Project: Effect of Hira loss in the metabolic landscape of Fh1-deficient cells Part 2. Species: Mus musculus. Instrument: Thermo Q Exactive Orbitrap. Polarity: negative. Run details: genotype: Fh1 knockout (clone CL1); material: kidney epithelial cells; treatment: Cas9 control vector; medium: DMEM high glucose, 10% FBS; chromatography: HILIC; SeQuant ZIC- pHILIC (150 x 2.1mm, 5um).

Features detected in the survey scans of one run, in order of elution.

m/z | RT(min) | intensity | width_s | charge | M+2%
169.834 | 6.94 | 2.7e5 | 31 | - | -
317.051 | 6.94 | 2.1e5 | 18 | - | -
171.832 | 6.94 | 1.6e5 | 21 | - | -
136.878 | 6.97 | 1.3e5 | 20 | - | -
132.900 | 6.97 | 8.9e4 | 28 | - | -
349.963 | 6.97 | 8.7e4 | 15 | - | -
136.892 | 6.99 | 4.3e5 | 63 | - | -
248.973 | 6.99 | 2.4e5 | 256 | - | -
92.928 | 7.01 | 4.1e5 | 9 | - | -
329.153 | 7.03 | 2.5e5 | 58 | - | -
154.037 | 7.03 | 2.5e5 | 70 | - | -
138.875 | 7.03 | 1.5e5 | 24 | - | -
261.055 | 7.05 | 1.4e5 | 54 | - | -
459.142 | 7.05 | 1.0e5 | 26 | - | -
361.975 | 7.07 | 1.6e5 | 24 | - | -
152.884 | 7.07 | 9.0e4 | 21 | - | -
418.184 | 7.07 | 8.6e4 | 20 | - | -
80.917 | 7.09 | 5.0e5 | 6 | - | -
442.162 | 7.09 | 3.1e5 | 47 | - | -
517.101 | 7.09 | 1.4e5 | 28 | - | -
152.872 | 7.09 | 1.2e5 | 33 | - | -
331.150 | 7.09 | 1.0e5 | 50 | - | -
306.013 | 7.11 | 2.5e5 | 63 | - | -
573.063 | 7.11 | 8.9e4 | 10 | - | -
195.051 | 7.11 | 8.8e4 | 44 | - | -
575.060 | 7.11 | 8.6e4 | 21 | - | -
363.972 | 7.13 | 1.6e5 | 24 | - | -
515.104 | 7.13 | 1.6e5 | 30 | - | -
286.912 | 7.13 | 1.3e5 | 15 | - | -
154.869 | 7.13 | 9.3e4 | 28 | - | -
129.092 | 7.16 | 1.2e6 | 49 | - | -
121.030 | 7.16 | 1.1e6 | 26 | - | -
304.016 | 7.16 | 3.4e5 | 63 | - | -
136.863 | 7.16 | 1.4e5 | 24 | - | -
132.067 | 7.16 | 8.6e4 | 20 | - | -
92.928 | 7.18 | 7.9e5 | 10 | - | -
457.146 | 7.18 | 2.2e5 | 33 | - | -
476.142 | 7.20 | 1.2e5 | 29 | - | -
215.017 | 7.22 | 1.9e5 | 24 | - | -
216.099 | 7.22 | 1.4e5 | 31 | - | -
241.218 | 7.22 | 1.0e5 | 223 | - | -
213.027 | 7.22 | 8.9e4 | 27 | - | -
256.060 | 7.24 | 4.7e5 | 33 | 1 | -
196.029 | 7.24 | 8.5e4 | 40 | - | -
417.190 | 7.26 | 1.1e5 | 12 | - | -
307.120 | 7.28 | 1.1e5 | 15 | - | -
422.159 | 7.28 | 8.4e4 | 11 | - | -
94.981 | 7.30 | 9.0e5 | 31 | - | -
101.024 | 7.30 | 4.4e5 | 35 | - | -
443.166 | 7.30 | 8.9e4 | 34 | - | -
134.895 | 7.32 | 1.2e6 | 19 | - | -
87.009 | 7.32 | 5.3e5 | 85 | - | -
132.868 | 7.32 | 4.0e5 | 38 | - | -
71.014 | 7.32 | 2.3e5 | 10 | - | -
258.057 | 7.32 | 1.8e5 | 30 | - | -
135.895 | 7.32 | 1.7e5 | 66 | - | -
202.084 | 7.32 | 1.3e5 | 37 | - | -
440.165 | 7.34 | 9.3e5 | 49 | 1 | -
366.109 | 7.34 | 6.3e5 | 21 | - | -
245.043 | 7.34 | 5.8e5 | 30 | - | -
162.041 | 7.34 | 4.7e5 | 40 | - | -
119.035 | 7.34 | 3.0e5 | 19 | - | -
247.040 | 7.34 | 1.7e5 | 27 | - | -
139.007 | 7.34 | 1.6e5 | 22 | - | -
120.067 | 7.34 | 1.5e5 | 20 | - | -
215.074 | 7.34 | 1.1e5 | 11 | - | -
215.041 | 7.36 | 7.5e5 | 25 | - | -
180.060 | 7.36 | 3.1e5 | 12 | - | -
215.012 | 7.36 | 1.6e5 | 19 | - | -
242.052 | 7.36 | 1.4e5 | 31 | - | -
168.836 | 7.36 | 1.3e5 | 29 | - | -
214.020 | 7.36 | 1.0e5 | 5 | - | -
217.063 | 7.36 | 1.0e5 | 12 | - | -
217.013 | 7.36 | 8.9e4 | 7 | - | -
156.043 | 7.38 | 8.7e5 | 27 | - | -
219.034 | 7.38 | 5.4e5 | 25 | - | -
215.047 | 7.38 | 4.7e5 | 22 | - | -
308.116 | 7.38 | 3.5e5 | 17 | - | -
187.109 | 7.38 | 1.8e5 | 22 | - | -
215.056 | 7.38 | 1.5e5 | 30 | - | -
149.046 | 7.38 | 1.2e5 | 20 | - | -
449.114 | 7.40 | 8.2e5 | 32 | - | -
158.040 | 7.40 | 3.6e5 | 21 | - | -
360.131 | 7.40 | 1.9e5 | 19 | - | -
293.010 | 7.40 | 1.4e5 | 22 | - | -
94.925 | 7.43 | 8.7e5 | 27 | - | -
161.046 | 7.43 | 5.9e5 | 30 | - | -
113.025 | 7.43 | 5.5e5 | 27 | - | -
143.035 | 7.43 | 4.0e5 | 27 | - | -
451.110 | 7.43 | 3.1e5 | 27 | - | -
217.019 | 7.43 | 2.7e5 | 27 | - | -
205.083 | 7.43 | 2.4e5 | 44 | - | -
175.072 | 7.43 | 1.8e5 | 46 | - | -
507.072 | 7.43 | 1.7e5 | 31 | - | -
241.030 | 7.43 | 1.2e5 | 5 | - | -
92.928 | 7.45 | 1.2e6 | 19 | - | -
205.053 | 7.45 | 1.6e5 | 24 | - | -
509.069 | 7.45 | 1.4e5 | 16 | - | -
209.935 | 7.45 | 8.5e4 | 11 | - | -
319.007 | 7.47 | 4.2e5 | 34 | - | -
215.019 | 7.47 | 3.6e5 | 22 | - | -
215.002 | 7.47 | 3.3e5 | 17 | - | -
441.081 | 7.47 | 2.6e5 | 22 | - | -
215.121 | 7.47 | 1.7e5 | 19 | - | -
310.130 | 7.47 | 1.6e5 | 30 | - | -
279.099 | 7.47 | 1.5e5 | 26 | - | -
96.973 | 7.47 | 9.2e4 | 10 | - | -
96.967 | 7.47 | 8.8e4 | 20 | - | -
217.064 | 7.47 | 8.5e4 | 14 | - | -
214.998 | 7.49 | 2.3e5 | 24 | - | -
71.014 | 7.49 | 2.2e5 | 5 | - | -
215.063 | 7.49 | 2.2e5 | 11 | - | -
450.117 | 7.49 | 1.7e5 | 27 | - | -
241.094 | 7.49 | 8.7e4 | 20 | - | -
283.030 | 7.51 | 7.9e5 | 36 | - | -
240.022 | 7.51 | 5.2e5 | 27 | - | -
361.008 | 7.51 | 2.0e5 | 36 | - | -
214.948 | 7.51 | 1.8e5 | 20 | - | -
427.131 | 7.51 | 1.5e5 | 22 | - | -
399.097 | 7.51 | 1.1e5 | 19 | - | -
136.863 | 7.51 | 1.1e5 | 40 | - | -
332.059 | 7.51 | 9.7e4 | 26 | - | -
201.088 | 7.53 | 3.2e5 | 32 | - | -
295.984 | 7.53 | 2.0e5 | 35 | - | -
252.066 | 7.53 | 1.8e5 | 24 | - | -
244.119 | 7.53 | 1.1e5 | 25 | - | -
96.966 | 7.53 | 1.1e5 | 6 | - | -
106.041 | 7.53 | 9.1e4 | 9 | - | -
320.008 | 7.53 | 8.9e4 | 12 | - | -
170.997 | 7.55 | 1.0e6 | 56 | - | -
134.895 | 7.55 | 1.0e6 | 7 | - | -
383.123 | 7.55 | 9.5e5 | 22 | 1 | -
196.074 | 7.55 | 4.9e5 | 24 | - | -
180.060 | 7.55 | 3.2e5 | 17 | - | -
145.062 | 7.55 | 2.7e5 | 27 | - | -
282.034 | 7.55 | 2.3e5 | 34 | - | -
242.115 | 7.55 | 2.0e5 | 31 | - | -
321.004 | 7.55 | 1.8e5 | 30 | - | -
253.999 | 7.55 | 1.5e5 | 24 | - | -
368.117 | 7.55 | 1.4e5 | 12 | - | -
265.148 | 7.55 | 1.3e5 | 20 | - | -
377.149 | 7.55 | 1.2e5 | 16 | - | -
294.180 | 7.55 | 1.0e5 | 16 | - | -
245.114 | 7.55 | 8.6e4 | 22 | - | -
307.080 | 7.55 | 8.5e4 | 9 | - | -
117.019 | 7.57 | 8.9e5 | 27 | - | -
391.155 | 7.57 | 6.1e5 | 24 | 1 | -
73.030 | 7.57 | 5.7e5 | 48 | - | -
361.141 | 7.57 | 3.9e5 | 19 | - | -
178.054 | 7.57 | 2.4e5 | 49 | - | -
297.981 | 7.57 | 1.4e5 | 35 | - | -
172.830 | 7.57 | 1.1e5 | 12 | - | -
443.079 | 7.57 | 1.1e5 | 9 | - | -
259.130 | 7.57 | 9.5e4 | 19 | - | -
222.044 | 7.57 | 9.3e4 | 15 | - | -
399.131 | 7.57 | 8.6e4 | 15 | - | -
208.935 | 7.59 | 8.3e5 | 52 | - | -
188.093 | 7.59 | 7.1e5 | 34 | - | -
273.101 | 7.59 | 5.6e5 | 55 | 1 | -
210.932 | 7.59 | 3.6e5 | 52 | - | -
419.177 | 7.59 | 1.7e5 | 26 | - | -
239.029 | 7.59 | 1.3e5 | 24 | - | -
316.140 | 7.59 | 1.3e5 | 12 | - | -
318.010 | 7.59 | 1.3e5 | 20 | - | -
241.145 | 7.59 | 1.2e5 | 24 | - | -
242.104 | 7.59 | 1.1e5 | 56 | - | -
306.077 | 7.61 | 4.9e5 | 41 | - | -
168.078 | 7.61 | 2.7e5 | 32 | - | -
226.109 | 7.61 | 2.4e5 | 27 | - | -
198.072 | 7.61 | 1.8e5 | 20 | - | -
98.974 | 7.61 | 1.4e5 | 25 | - | -
180.077 | 7.61 | 8.6e4 | 17 | - | -
146.082 | 7.63 | 3.7e5 | 22 | - | -
163.040 | 7.63 | 2.3e5 | 30 | - | -
418.184 | 7.63 | 1.4e5 | 27 | - | -
96.966 | 7.63 | 1.1e5 | 9 | - | -
362.145 | 7.63 | 8.8e4 | 19 | - | -
328.169 | 7.65 | 2.0e5 | 22 | 1 | 30
347.138 | 7.65 | 1.8e5 | 26 | - | -
232.094 | 7.65 | 1.3e5 | 17 | - | -
174.947 | 7.67 | 1.8e5 | 22 | - | -
181.029 | 7.67 | 1.5e5 | 27 | - | -
181.063 | 7.67 | 1.5e5 | 24 | - | -
287.052 | 7.67 | 1.1e5 | 22 | - | -
223.109 | 7.67 | 8.5e4 | 10 | - | -
196.065 | 7.69 | 1.1e6 | 54 | - | -
417.180 | 7.69 | 4.4e5 | 34 | - | -
85.030 | 7.69 | 3.6e5 | 10 | - | -
347.103 | 7.69 | 3.0e5 | 26 | - | -
170.833 | 7.69 | 2.4e5 | 53 | - | -
275.099 | 7.69 | 2.0e5 | 54 | - | -
119.050 | 7.69 | 1.1e5 | 26 | - | -
205.075 | 7.72 | 4.4e5 | 30 | 1 | 41
96.960 | 7.72 | 1.3e5 | 13 | - | -
96.922 | 7.74 | 2.5e5 | 44 | - | -
83.025 | 7.74 | 1.4e5 | 5 | - | -
78.959 | 7.74 | 1.3e5 | 30 | - | -
252.942 | 7.76 | 1.1e5 | 24 | - | -
172.958 | 7.76 | 9.8e4 | 28 | - | -
87.045 | 7.78 | 1.0e6 | 11 | - | -
132.946 | 7.78 | 4.4e5 | 33 | - | -
361.154 | 7.78 | 1.1e5 | 10 | - | -
312.909 | 7.78 | 9.7e4 | 16 | - | -
216.056 | 7.80 | 1.7e5 | 13 | - | -
134.943 | 7.80 | 1.7e5 | 34 | - | -
198.954 | 7.80 | 1.2e5 | 26 | - | -
289.070 | 7.82 | 1.9e5 | 21 | - | -
286.912 | 7.84 | 1.2e5 | 28 | - | -
158.034 | 7.86 | 1.0e5 | 13 | - | -
193.013 | 7.88 | 7.6e5 | 15 | 1 | 39
114.031 | 7.88 | 4.9e5 | 14 | - | -
88.004 | 7.88 | 3.0e5 | 23 | - | -
85.030 | 7.88 | 3.0e5 | 19 | - | -
97.004 | 7.88 | 2.3e5 | 15 | - | -
93.035 | 7.90 | 1.1e6 | 6 | - | -
165.034 | 7.92 | 6.9e5 | 20 | - | -
346.891 | 7.92 | 1.1e5 | 29 | - | -
128.892 | 7.95 | 1.6e5 | 46 | - | -
96.979 | 8.03 | 1.0e5 | 8 | - | -
87.009 | 8.09 | 5.0e5 | 8 | 1 | -
88.004 | 8.11 | 3.8e5 | 13 | - | -
217.033 | 8.13 | 1.3e5 | 8 | - | -
250.976 | 8.13 | 1.0e5 | 21 | - | -
838.007 | 8.16 | 8.9e4 | 19 | - | -
121.030 | 8.20 | 6.5e5 | 6 | - | -
286.880 | 8.20 | 1.4e5 | 30 | - | -
89.970 | 8.20 | 1.3e5 | 18 | - | -
98.974 | 8.22 | 1.8e5 | 24 | - | -
216.959 | 8.22 | 1.0e5 | 13 | - | -
376.119 | 8.24 | 6.3e5 | 16 | 1 | -
217.066 | 8.26 | 1.6e5 | 15 | - | -
288.877 | 8.26 | 1.0e5 | 31 | - | -
166.009 | 8.26 | 9.4e4 | 21 | - | -
142.973 | 8.28 | 4.1e5 | 21 | - | -
140.976 | 8.28 | 3.8e5 | 23 | - | -
72.943 | 8.28 | 3.3e5 | 23 | - | -
193.979 | 8.28 | 2.6e5 | 21 | - | -
158.082 | 8.28 | 2.2e5 | 59 | - | -
197.973 | 8.28 | 2.2e5 | 20 | - | -
87.973 | 8.28 | 2.0e5 | 24 | - | -
301.983 | 8.28 | 1.6e5 | 19 | - | -
248.979 | 8.28 | 1.6e5 | 20 | - | -
144.970 | 8.28 | 1.2e5 | 23 | - | -
89.970 | 8.28 | 1.2e5 | 6 | - | -
123.949 | 8.28 | 1.1e5 | 9 | - | -
125.946 | 8.28 | 1.1e5 | 19 | - | -
99.970 | 8.28 | 9.6e4 | 31 | - | -
462.990 | 8.28 | 8.6e4 | 10 | - | -
355.985 | 8.28 | 8.6e4 | 6 | - | -
354.986 | 8.28 | 8.5e4 | 20 | - | -
195.976 | 8.30 | 4.1e5 | 23 | - | -
127.015 | 8.30 | 3.7e5 | 130 | 1 | -
112.986 | 8.30 | 3.2e5 | 45 | - | -
164.012 | 8.30 | 3.1e5 | 21 | - | -
70.946 | 8.30 | 3.0e5 | 28 | - | -
102.020 | 8.30 | 2.6e5 | 45 | - | -
145.051 | 8.30 | 2.6e5 | 79 | - | -
197.093 | 8.30 | 2.2e5 | 44 | 1 | -
303.980 | 8.30 | 1.4e5 | 18 | - | -
183.082 | 8.32 | 1.1e6 | 41 | 1 | -
105.019 | 8.32 | 5.4e5 | 36 | - | -
115.004 | 8.32 | 4.2e5 | 30 | - | -
146.046 | 8.32 | 2.8e5 | 24 | - | -
112.999 | 8.32 | 1.9e5 | 62 | - | -
132.030 | 8.32 | 1.4e5 | 14 | - | -
220.083 | 8.32 | 9.4e4 | 6 | - | -
217.075 | 8.32 | 9.3e4 | 9 | - | -
121.030 | 8.34 | 1.0e6 | 7 | - | -
94.925 | 8.34 | 9.0e5 | 19 | - | -
139.985 | 8.34 | 6.2e5 | 5 | - | -
116.035 | 8.34 | 5.4e5 | 57 | - | -
175.072 | 8.34 | 5.0e5 | 6 | - | -
129.019 | 8.34 | 2.5e5 | 168 | - | -
130.889 | 8.34 | 2.2e5 | 38 | - | -
241.094 | 8.34 | 2.0e5 | 7 | - | -
202.084 | 8.34 | 1.9e5 | 5 | - | -
99.009 | 8.34 | 1.6e5 | 87 | - | -
192.067 | 8.34 | 1.6e5 | 33 | - | -
259.130 | 8.34 | 1.5e5 | 13 | - | -
131.046 | 8.34 | 1.3e5 | 5 | - | -
362.103 | 8.34 | 1.2e5 | 6 | - | -
329.153 | 8.34 | 8.8e4 | 16 | - | -
287.052 | 8.36 | 1.1e6 | 7 | 1 | -
285.046 | 8.36 | 6.7e5 | 6 | - | -
208.935 | 8.36 | 3.4e5 | 6 | - | -
232.094 | 8.36 | 2.6e5 | 6 | - | -
219.034 | 8.36 | 2.3e5 | 21 | - | -
142.051 | 8.36 | 2.1e5 | 98 | - | -
284.049 | 8.36 | 1.9e5 | 5 | - | -
290.088 | 8.36 | 1.7e5 | 6 | - | -
115.051 | 8.36 | 1.6e5 | 26 | - | -
421.931 | 8.36 | 1.4e5 | 7 | - | -
136.863 | 8.36 | 1.2e5 | 20 | - | -
252.066 | 8.36 | 1.1e5 | 7 | - | -
210.932 | 8.36 | 1.1e5 | 5 | - | -
144.030 | 8.36 | 1.1e5 | 30 | - | -
219.078 | 8.36 | 9.1e4 | 10 | - | -
87.009 | 8.39 | 6.8e5 | 40 | - | -
88.004 | 8.39 | 5.8e5 | 36 | - | -
129.056 | 8.39 | 5.6e5 | 186 | - | -
306.013 | 8.39 | 3.8e5 | 10 | - | -
363.972 | 8.39 | 2.4e5 | 7 | - | -
170.833 | 8.39 | 2.2e5 | 11 | - | -
279.049 | 8.39 | 1.8e5 | 7 | - | -
361.975 | 8.39 | 1.5e5 | 9 | - | -
218.103 | 8.39 | 1.2e5 | 10 | - | -
150.890 | 8.39 | 1.0e5 | 14 | - | -
94.981 | 8.41 | 1.1e6 | 7 | - | -
370.141 | 8.41 | 6.5e5 | 13 | - | -
205.072 | 8.41 | 5.6e5 | 10 | 1 | 41
262.996 | 8.41 | 4.7e5 | 19 | - | -
85.030 | 8.41 | 4.6e5 | 11 | - | -
178.051 | 8.41 | 3.5e5 | 73 | - | -
114.056 | 8.41 | 2.3e5 | 144 | - | -
217.011 | 8.41 | 1.6e5 | 7 | - | -
144.067 | 8.41 | 1.5e5 | 81 | - | -
515.104 | 8.41 | 1.3e5 | 11 | - | -
405.192 | 8.41 | 1.3e5 | 13 | - | -
317.109 | 8.41 | 1.1e5 | 7 | - | -
168.836 | 8.41 | 1.1e5 | 14 | - | -
150.887 | 8.41 | 9.6e4 | 14 | - | -
261.055 | 8.41 | 9.1e4 | 15 | - | -
216.963 | 8.41 | 9.0e4 | 24 | - | -
304.016 | 8.43 | 5.1e5 | 10 | - | -
181.029 | 8.43 | 4.9e5 | 12 | - | -
260.998 | 8.43 | 4.6e5 | 16 | - | -
440.165 | 8.43 | 4.5e5 | 11 | 1 | 31
163.062 | 8.43 | 2.9e5 | 208 | - | -
457.146 | 8.43 | 1.8e5 | 14 | - | -
173.082 | 8.43 | 1.4e5 | 20 | - | -
517.101 | 8.43 | 1.2e5 | 11 | - | -
191.020 | 8.43 | 1.1e5 | 10 | - | -
132.900 | 8.43 | 1.1e5 | 13 | - | -
152.884 | 8.43 | 9.1e4 | 7 | - | -
98.025 | 8.45 | 7.9e5 | 6 | - | -
211.002 | 8.45 | 5.8e5 | 11 | - | -
247.040 | 8.45 | 5.4e5 | 21 | 1 | -
136.892 | 8.45 | 5.4e5 | 18 | - | -
132.868 | 8.45 | 4.4e5 | 19 | - | -
419.204 | 8.45 | 3.0e5 | 25 | 1 | -
248.973 | 8.45 | 2.4e5 | 71 | - | -
152.872 | 8.45 | 1.2e5 | 11 | - | -
131.071 | 8.45 | 1.0e5 | 50 | - | -
172.830 | 8.45 | 1.0e5 | 11 | - | -
393.081 | 8.45 | 8.8e4 | 7 | - | -
167.837 | 8.47 | 3.7e5 | 14 | - | -
154.037 | 8.47 | 2.1e5 | 25 | - | -
135.895 | 8.47 | 1.8e5 | 18 | - | -
284.268 | 8.47 | 1.6e5 | 55 | - | -
169.834 | 8.49 | 4.6e5 | 13 | - | -
171.832 | 8.49 | 2.3e5 | 13 | - | -
164.039 | 8.49 | 2.1e5 | 11 | - | -
399.132 | 8.49 | 1.2e5 | 18 | - | -
173.093 | 8.51 | 8.1e5 | 14 | 1 | -
239.030 | 8.51 | 2.0e5 | 9 | - | -
187.097 | 8.51 | 1.5e5 | 68 | - | -
115.040 | 8.53 | 6.1e5 | 64 | - | -
335.050 | 8.53 | 1.1e5 | 9 | - | -
224.013 | 8.55 | 1.7e5 | 23 | - | -
122.025 | 8.55 | 1.3e5 | 45 | - | -
138.020 | 8.57 | 1.1e6 | 807 | - | -
203.054 | 8.57 | 2.6e5 | 14 | - | -
106.041 | 8.57 | 2.2e5 | 9 | - | -
109.041 | 8.57 | 1.7e5 | 9 | - | -
355.173 | 8.57 | 1.4e5 | 9 | - | -
177.092 | 8.57 | 1.3e5 | 43 | - | -
83.025 | 8.57 | 1.2e5 | 5 | - | -
219.164 | 8.57 | 1.1e5 | 23 | - | -
100.004 | 8.57 | 1.1e5 | 41 | - | -
346.118 | 8.57 | 1.1e5 | 10 | - | -
392.160 | 8.59 | 2.4e5 | 16 | 1 | -
161.057 | 8.59 | 2.0e5 | 16 | - | -
209.067 | 8.59 | 1.7e5 | 21 | - | -
233.078 | 8.59 | 1.6e5 | 20 | - | -
197.808 | 8.61 | 9.0e5 | 5 | - | -
98.025 | 8.61 | 8.1e5 | 28 | 1 | -
244.067 | 8.61 | 2.0e5 | 23 | - | -
73.030 | 8.64 | 8.7e5 | 9 | - | -
100.986 | 8.64 | 2.0e5 | 49 | - | -
250.037 | 8.64 | 1.2e5 | 19 | - | -
121.030 | 8.66 | 1.1e6 | 8 | - | -
351.178 | 8.66 | 3.5e5 | 15 | 1 | -
219.187 | 8.66 | 1.1e5 | 40 | - | -
377.143 | 8.68 | 2.6e5 | 19 | - | -
241.218 | 8.68 | 1.1e5 | 53 | - | -
168.050 | 8.70 | 3.4e5 | 79 | - | -
206.047 | 8.70 | 2.1e5 | 20 | - | -
310.115 | 8.70 | 1.8e5 | 16 | - | -
369.099 | 8.72 | 2.0e5 | 15 | 1 | -
355.098 | 8.72 | 9.8e4 | 16 | - | -
245.114 | 8.74 | 3.9e5 | 16 | 1 | -
93.019 | 8.74 | 1.6e5 | 117 | - | -
94.981 | 8.76 | 1.2e6 | 35 | - | -
784.151 | 8.76 | 4.6e5 | 15 | 1 | 11
71.014 | 8.76 | 1.9e5 | 8 | - | -
391.572 | 8.78 | 1.1e5 | 15 | 2 | -
153.092 | 8.78 | 8.6e4 | 23 | - | -
118.051 | 8.80 | 2.5e5 | 39 | - | -
202.084 | 8.80 | 2.0e5 | 18 | - | -
219.165 | 8.80 | 1.1e5 | 40 | - | -
